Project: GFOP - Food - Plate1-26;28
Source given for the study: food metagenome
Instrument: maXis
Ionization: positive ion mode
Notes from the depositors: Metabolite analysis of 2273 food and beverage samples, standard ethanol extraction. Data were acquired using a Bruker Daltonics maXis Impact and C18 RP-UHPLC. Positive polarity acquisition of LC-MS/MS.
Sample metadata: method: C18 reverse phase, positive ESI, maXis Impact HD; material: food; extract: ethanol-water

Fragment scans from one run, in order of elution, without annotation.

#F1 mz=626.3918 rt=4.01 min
129.1051 999
212.1436 148
230.1551 768
231.1589 98
233.1344 168
256.1709 232
261.1293 241
311.2152 209
329.2264 728
330.2299 141
369.2578 195
414.3177 112
442.3137 233
499.2764 101
516.3058 95
623.0460 381
624.0479 92
626.3911 244

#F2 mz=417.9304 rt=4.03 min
70.0682 172
84.0833 146
86.0995 127
112.0894 116
129.1049 780
136.0783 999
137.0821 107
230.1551 369
233.1331 203
235.1493 145
239.1553 285
254.1559 150
256.1736 224
261.1289 91
275.1560 161
311.2143 122
321.1635 107
329.2261 304

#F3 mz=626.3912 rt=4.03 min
129.1047 999
136.0784 95
185.1693 94
212.1458 119
230.1546 675
231.1562 114
233.1337 182
256.1708 299
261.1282 219
311.2157 206
329.2254 632
330.2314 94
369.2574 150
442.3130 180
499.2759 124
623.0460 887
624.0499 283
626.3901 215

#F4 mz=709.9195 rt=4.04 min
129.1048 999
221.1090 466
226.1587 292
233.1329 202
249.1041 762
256.1486 310
261.1310 197
284.1464 388
377.1663 422
405.7399 529
406.2399 201
576.3024 357
667.4648 175
676.0651 281
676.4044 314
676.7396 226
707.3452 176
709.9196 660

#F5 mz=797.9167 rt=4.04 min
86.0992 148
136.0784 999
137.0817 116
182.0860 117
185.1699 230
213.1647 160
250.1251 325
278.1190 190
285.1612 103
345.1545 431
448.2282 100
456.3012 188
568.8212 115
619.3691 150
625.8474 150
626.3479 151
707.3754 185
707.8798 195

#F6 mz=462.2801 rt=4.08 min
70.0676 234
86.0999 239
110.0738 151
129.1037 174
136.0780 999
173.1317 133
233.1330 557
235.1470 299
239.1543 283
261.1275 272
275.1539 138
295.1695 125
402.2210 158
405.7376 390
406.2382 277
419.2458 131
434.2506 192
437.2589 122

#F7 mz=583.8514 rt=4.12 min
84.0830 116
86.0986 123
125.0728 87
127.0885 203
129.1041 999
136.0774 109
159.0948 103
175.0921 166
226.1584 163
233.1320 195
256.1484 220
261.1270 139
284.1435 350
397.2301 112
405.7354 189
406.2368 105
525.2923 80
550.3434 182

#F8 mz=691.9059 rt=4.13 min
129.1046 783
226.1214 381
244.0964 289
355.1677 368
422.2686 298
435.2786 352
506.9749 390
519.3222 406
549.6545 729
549.9891 878
550.3226 442
582.6794 262
583.0120 315
632.9027 293
646.8976 999
647.3981 713
647.9036 290
662.4083 469

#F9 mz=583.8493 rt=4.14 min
70.0678 88
84.0826 139
86.0981 96
125.0721 100
127.0881 208
129.1037 999
136.0767 152
159.0935 90
175.0918 165
226.1579 160
233.1312 222
256.1479 236
261.1270 169
284.1427 393
397.2289 97
405.7352 173
406.2360 96
550.3420 140

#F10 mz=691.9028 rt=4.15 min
129.1032 539
226.1206 455
244.0965 251
355.1644 370
435.2771 278
506.9703 309
519.3220 571
548.3631 248
549.6502 646
549.9878 737
550.3216 406
582.6779 372
583.0121 410
583.3458 355
646.8971 999
647.3983 737
647.8959 315
662.4091 352

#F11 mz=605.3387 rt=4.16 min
127.0884 126
129.1014 85
136.0771 999
137.0805 97
155.0832 328
175.1196 149
181.0990 327
183.1516 189
211.1432 81
240.1726 91
266.1139 71
268.1677 202
292.1335 155
339.2415 71
351.2050 94
367.2390 95
464.7572 114
530.3467 144

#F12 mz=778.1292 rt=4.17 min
84.0823 78
125.0720 61
127.0884 166
129.1038 999
130.1075 112
175.0919 93
226.1586 107
230.1504 77
256.1461 102
260.1442 105
284.1426 226
397.2284 119
405.7296 100
428.2329 74
525.2929 81
710.7712 75
738.9591 97
778.1290 455

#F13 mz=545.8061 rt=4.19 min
120.0817 284
129.1033 154
143.1189 241
171.1138 130
199.1092 229
204.1352 263
217.1353 999
218.1385 158
227.1048 817
245.1306 343
326.1745 450
338.6907 138
351.2068 360
374.1751 135
450.2762 166
460.7525 214
461.2554 175
473.2451 163

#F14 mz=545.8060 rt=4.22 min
120.0811 389
129.1048 165
143.1190 294
199.1095 241
204.1369 292
217.1355 999
218.1392 175
219.1508 134
227.1034 662
245.1307 320
271.0621 717
326.1741 447
338.6902 166
351.2039 285
374.1757 147
450.2768 172
460.7501 192
473.2392 164

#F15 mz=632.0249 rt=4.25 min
86.0975 999
129.1032 324
132.1011 337
173.1272 350
183.1479 354
201.1220 133
211.1452 260
226.1199 140
226.1569 633
245.1857 193
280.1628 161
287.1588 170
298.1707 227
306.1471 126
331.1723 218
342.6773 202
459.2314 430
507.2438 143

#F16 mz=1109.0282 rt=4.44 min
183.1487 173
211.1431 260
212.1022 453
316.1490 118
318.1796 87
415.2332 999
416.2363 225
422.2383 137
527.2454 110
546.2741 93
737.3792 84
845.4090 101
845.9089 77
950.9567 389
951.4584 341
951.9594 210
952.4579 82
1109.0280 767

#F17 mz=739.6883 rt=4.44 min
70.0660 87
86.0974 118
146.0605 124
159.0901 134
183.1490 319
184.1080 103
188.0696 999
189.0727 132
203.0650 128
205.0965 478
211.1429 235
212.1021 447
309.1523 82
316.1474 75
318.1786 101
415.2312 255
416.2372 75
422.2396 112

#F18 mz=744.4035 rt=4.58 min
86.0986 140
129.1021 385
132.1004 203
136.0757 999
169.1348 169
183.1492 245
197.1274 118
203.1382 126
211.1436 221
239.1500 112
240.1353 140
250.1177 99
257.1626 81
268.1657 155
292.1299 144
339.2029 185
399.2598 180
527.3523 87

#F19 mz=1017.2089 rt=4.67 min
129.1015 319
188.0707 270
228.1340 520
242.1488 270
243.1068 329
261.1235 420
315.1441 414
316.1325 315
333.1538 548
342.1768 341
357.1520 386
359.2025 377
390.1767 296
470.2353 561
600.2772 323
617.3052 750
730.3889 385
1017.2081 999

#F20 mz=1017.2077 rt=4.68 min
129.1016 384
228.1330 640
233.1260 391
243.1076 556
261.1233 461
315.1442 450
316.1296 381
333.1563 441
342.1757 630
357.1519 403
359.2034 441
390.1756 402
470.2362 655
504.2218 407
600.2745 385
617.3046 745
730.3889 454
1017.2068 999

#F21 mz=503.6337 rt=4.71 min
86.0991 76
112.0875 31
119.0483 59
136.0753 999
137.0788 84
193.0970 149
214.1550 33
215.1372 32
221.0923 48
225.1709 35
249.1577 197
253.1653 54
258.1041 34
277.1531 35
334.1754 54
371.1932 36
416.2968 42

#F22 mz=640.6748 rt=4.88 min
86.0971 56
119.0500 40
129.1015 118
136.0753 999
137.0778 81
147.0444 70
169.1306 100
181.0959 296
182.0974 37
197.1284 45
231.1696 57
258.0735 50
264.1320 51
275.1040 70
292.1284 218
421.1730 54
580.3147 51
595.3239 44

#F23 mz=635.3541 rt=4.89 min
86.0984 48
119.0480 40
136.0759 999
137.0785 71
147.0462 57
169.1328 115
181.0966 278
182.0986 85
197.1279 88
211.1432 39
230.1132 47
231.1726 41
258.1095 56
275.1039 87
292.1282 229
293.1314 61
421.1699 45
587.3424 43

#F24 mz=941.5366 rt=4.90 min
136.0755 490
181.0968 294
197.1288 158
211.1437 143
231.1703 197
275.1019 153
292.1283 890
293.1317 157
421.1718 743
422.1742 149
441.3059 295
617.2939 145
730.3783 199
730.9531 223
731.4533 159
825.9555 179
826.4539 150
941.5372 999

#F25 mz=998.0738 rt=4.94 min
231.1700 99
249.1592 190
258.1079 267
277.1541 145
405.2132 408
406.2161 104
441.3069 236
534.2554 430
535.2581 128
730.3755 108
730.9519 131
731.4538 107
843.4600 156
882.4940 146
882.9951 140
939.0372 106
939.5386 126
998.0771 999

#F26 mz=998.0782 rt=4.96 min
101.0711 123
249.1590 210
258.1080 327
277.1538 165
292.1288 114
405.2131 504
406.2150 115
441.3069 264
534.2552 505
535.2574 137
730.3757 128
730.9516 144
731.4515 119
843.4608 162
882.4932 143
882.9960 152
939.5357 121
998.0769 999

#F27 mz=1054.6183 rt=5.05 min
136.0755 122
199.1803 87
227.1753 180
258.1078 86
292.1289 184
390.2392 88
421.1723 182
441.3074 177
518.2974 142
534.2570 95
647.3404 396
648.3434 145
939.0368 104
939.5383 110
956.5459 102
995.5790 87
996.0811 87
1054.6204 999

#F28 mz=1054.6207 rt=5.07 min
136.0755 157
199.1803 111
227.1750 208
258.1077 100
292.1286 218
390.2386 110
421.1716 218
441.3072 202
518.2973 156
534.2557 117
647.3399 452
648.3431 160
843.4610 92
939.0363 119
939.5382 122
956.5452 110
996.0790 94
1054.6199 999

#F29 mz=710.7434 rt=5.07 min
70.0665 123
86.0968 654
136.0751 896
169.1329 150
181.0965 288
183.1491 139
197.1273 111
199.1799 999
200.1828 146
227.1742 620
228.1771 124
231.1701 483
249.1576 108
258.1076 175
292.1284 457
390.2393 143
421.1732 170
647.3407 174

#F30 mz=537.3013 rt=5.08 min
84.0455 106
86.0975 351
102.0546 60
119.0507 81
136.0753 999
137.0773 136
169.1332 133
181.0973 210
199.1803 412
212.1031 58
227.1744 198
249.1587 77
258.1081 65
292.1291 188
421.1717 66
457.7349 72
514.2797 76
518.2958 59
